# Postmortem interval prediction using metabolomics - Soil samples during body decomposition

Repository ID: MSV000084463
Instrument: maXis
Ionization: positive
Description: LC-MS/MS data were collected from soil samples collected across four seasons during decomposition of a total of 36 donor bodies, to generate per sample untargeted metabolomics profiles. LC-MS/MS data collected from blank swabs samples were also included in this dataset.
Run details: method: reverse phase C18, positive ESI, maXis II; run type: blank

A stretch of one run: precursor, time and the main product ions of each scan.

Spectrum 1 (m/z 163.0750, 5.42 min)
105.035=153,
163.078=1000

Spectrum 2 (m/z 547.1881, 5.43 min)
203.027=29,
233.081=152,
234.088=35,
251.077=29,
321.924=22,
337.033=58,
337.104=1000,
338.107=223,
340.117=28,
437.083=26,
479.114=24,
496.079=35,
508.166=22

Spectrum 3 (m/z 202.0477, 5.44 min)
84.934=587,
185.115=1000

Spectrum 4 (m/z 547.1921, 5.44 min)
233.077=111,
337.018=41,
337.103=1000,
337.180=31,
338.104=132,
339.110=32,
423.054=25,
428.223=22

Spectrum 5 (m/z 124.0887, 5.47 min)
107.081=245,
124.086=1000

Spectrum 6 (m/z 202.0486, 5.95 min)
109.098=56,
117.093=92,
141.090=76,
180.941=102,
183.100=106,
199.053=90,
202.048=1000

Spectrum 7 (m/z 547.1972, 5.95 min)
233.072=119,
234.080=44,
337.018=68,
337.101=1000,
338.108=226,
339.105=39,
355.144=21,
507.948=24

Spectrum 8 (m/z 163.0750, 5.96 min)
83.090=91,
105.011=66,
105.034=268,
121.040=70,
122.093=66,
124.088=83,
163.073=1000

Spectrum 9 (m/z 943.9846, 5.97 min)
149.096=181,
189.005=131,
235.179=157,
322.979=163,
325.197=74,
337.115=309,
353.076=148,
384.230=104,
393.901=98,
422.262=134,
425.106=113,
427.241=77,
457.115=145,
483.235=95,
499.157=95,
519.272=107,
521.158=107,
556.807=89,
569.287=47,
620.377=110,
633.013=113,
637.354=175,
687.059=101,
718.090=80,
887.258=95,
943.992=1000

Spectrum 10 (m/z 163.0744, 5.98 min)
105.030=477,
145.065=78,
163.071=1000

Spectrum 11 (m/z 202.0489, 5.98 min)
161.079=118,
177.949=92,
202.049=1000

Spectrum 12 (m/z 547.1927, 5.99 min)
133.965=24,
233.072=177,
234.083=36,
235.066=31,
235.087=33,
239.018=21,
262.119=26,
321.210=42,
337.103=1000,
338.068=76,
338.106=319,
339.056=42,
339.115=54,
409.974=40,
489.057=26,
529.299=29,
544.946=23,
545.162=34

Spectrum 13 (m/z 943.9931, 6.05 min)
292.130=130,
314.029=124,
330.745=101,
337.104=130,
378.955=107,
400.884=65,
457.206=147,
477.242=130,
509.183=114,
552.896=111,
565.873=176,
592.095=94,
603.159=127,
647.202=218,
707.128=147,
792.313=130,
827.390=46,
837.041=166,
881.211=104,
902.974=49,
908.975=130,
943.991=1000

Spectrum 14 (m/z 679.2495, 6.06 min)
337.103=410,
338.108=121,
365.132=1000,
366.137=276,
367.134=36

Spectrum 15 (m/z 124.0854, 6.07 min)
123.082=115,
124.038=162,
124.088=1000

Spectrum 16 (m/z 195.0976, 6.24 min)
154.042=1000,
190.939=558

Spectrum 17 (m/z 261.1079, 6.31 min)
213.987=1000

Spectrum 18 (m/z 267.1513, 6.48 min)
130.992=1000,
249.140=742,
251.177=303,
263.050=955,
265.192=773

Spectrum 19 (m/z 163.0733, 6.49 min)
105.033=1000

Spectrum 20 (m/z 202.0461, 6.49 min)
87.031=1000,
177.162=655,
183.107=466,
184.135=914

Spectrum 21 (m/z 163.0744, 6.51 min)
105.030=209,
163.074=1000

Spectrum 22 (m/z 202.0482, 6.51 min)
142.971=88,
202.047=1000

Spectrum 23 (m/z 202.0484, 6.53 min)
169.104=162,
177.951=78,
184.089=69,
202.050=1000

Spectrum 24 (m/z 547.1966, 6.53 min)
80.931=39,
105.017=41,
115.959=36,
133.923=42,
203.032=34,
211.109=31,
212.994=22,
233.046=25,
233.076=222,
234.078=68,
248.090=30,
255.151=54,
329.026=26,
337.013=32,
337.057=153,
337.105=1000,
337.348=25,
338.035=46,
338.111=239,
365.109=34,
365.138=28,
407.074=38,
509.194=30

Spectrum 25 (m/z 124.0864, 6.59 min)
124.034=224,
124.060=228,
124.088=1000

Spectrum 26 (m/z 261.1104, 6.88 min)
148.267=693,
164.603=1000

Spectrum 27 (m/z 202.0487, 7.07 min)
107.082=64,
132.098=98,
202.051=1000

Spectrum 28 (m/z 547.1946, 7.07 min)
217.085=42,
233.078=210,
234.059=26,
234.091=69,
336.972=52,
337.002=73,
337.106=1000,
338.092=355,
339.121=65,
339.979=21,
365.136=30,
487.101=33,
488.170=71

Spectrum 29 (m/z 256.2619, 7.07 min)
89.058=375,
137.119=1000,
159.109=703,
187.173=688,
239.118=516

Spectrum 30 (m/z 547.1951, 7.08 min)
115.953=41,
202.955=28,
233.080=168,
234.084=44,
238.973=22,
336.951=53,
336.987=28,
337.026=41,
337.053=132,
337.100=1000,
338.069=70,
338.101=300,
389.188=31,
508.965=45,
528.198=30
